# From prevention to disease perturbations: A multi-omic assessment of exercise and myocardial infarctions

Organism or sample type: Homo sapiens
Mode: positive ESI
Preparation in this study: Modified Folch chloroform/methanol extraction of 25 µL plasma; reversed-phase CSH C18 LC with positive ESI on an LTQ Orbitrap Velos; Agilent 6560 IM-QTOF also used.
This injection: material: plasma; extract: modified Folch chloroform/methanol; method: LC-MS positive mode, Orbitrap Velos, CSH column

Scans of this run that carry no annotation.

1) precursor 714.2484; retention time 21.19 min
207.0533|6 223.0324|3 237.0506|100 311.0746|14 337.2409|5 355.0389|7 371.0110|11 378.2515|20 385.0764|6 429.0461|2
445.0594|6 459.0779|5 533.0079|3 696.5074|3

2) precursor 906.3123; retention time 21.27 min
267.0123|5 281.0414|13 341.0011|7 355.0392|100 371.0622|10 429.0323|19 445.1088|14 503.0903|30 519.2151|6 577.1232|13
814.5220|20 815.2289|60 818.0109|7 820.6158|7

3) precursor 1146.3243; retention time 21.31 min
281.1397|5 340.8897|7 355.0338|28 356.2216|7 371.1954|6 429.1833|28 430.0298|14 444.9793|10 503.1309|7 504.1299|5
577.2985|6 1095.8787|6 1110.9109|8 1112.0887|100

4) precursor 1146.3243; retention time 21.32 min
281.1252|7 325.0515|5 341.1671|5 355.1493|46 371.1102|5 429.1359|39 445.1448|11 503.1564|14 576.9606|4 651.2233|4
1019.8447|4 1094.8536|4 1110.0323|15 1111.2461|100

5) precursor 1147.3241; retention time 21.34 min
266.9998|7 281.1709|7 341.0939|8 356.1945|12 429.0783|27 430.0880|13 431.1083|19 432.1143|12 448.2581|5 503.8849|32
653.1768|14 876.3128|9 1113.4249|36 1114.3094|100

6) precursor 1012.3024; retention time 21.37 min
147.0650|8 149.0448|15 207.0318|9 221.0841|8 223.0634|11 225.0418|11 237.0793|65 266.9983|25 281.0511|50 285.0092|27
299.0613|23 341.0172|76 355.0702|100 359.0285|31

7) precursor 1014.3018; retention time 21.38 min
149.0449|24 237.0792|98 238.0798|20 266.9989|38 281.0509|52 285.0095|43 299.0616|24 341.0170|63 342.0179|26 343.0151|28
355.0696|100 356.0707|40 357.0674|43 359.0281|33

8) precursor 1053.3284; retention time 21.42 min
669.0212|22 728.2512|23 755.3387|39 797.0854|30 820.7029|33 824.7238|29 835.6733|22 891.1374|34 946.5818|51 965.2058|100
967.3600|28 968.5707|31 995.7443|29 1021.2701|27

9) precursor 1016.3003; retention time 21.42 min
281.0919|19 355.0757|25 357.0580|23 429.0983|30 430.1458|29 431.0922|50 432.1027|20 503.1021|19 504.1606|21 505.1171|46
506.1357|27 966.3174|50 967.2667|100 981.3356|37

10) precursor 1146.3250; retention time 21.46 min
248.9364|29 267.0115|24 281.1128|25 355.2134|33 429.2943|43 430.2781|32 503.1705|36 547.3402|25 768.6384|32 869.6699|26
1029.6538|29 1065.6482|65 1111.7244|41 1112.3893|100

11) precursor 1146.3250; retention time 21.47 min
341.0452|27 355.1356|37 429.1523|68 503.0751|49 782.4719|26 845.9357|27 888.9499|33 924.1890|40 1006.9474|24 1028.6458|30
1061.1235|29 1088.7134|22 1109.1290|21 1111.2939|100

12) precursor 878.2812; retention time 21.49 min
237.0887|18 311.1073|3 533.1671|2 607.1569|6 828.3407|11 829.2159|100
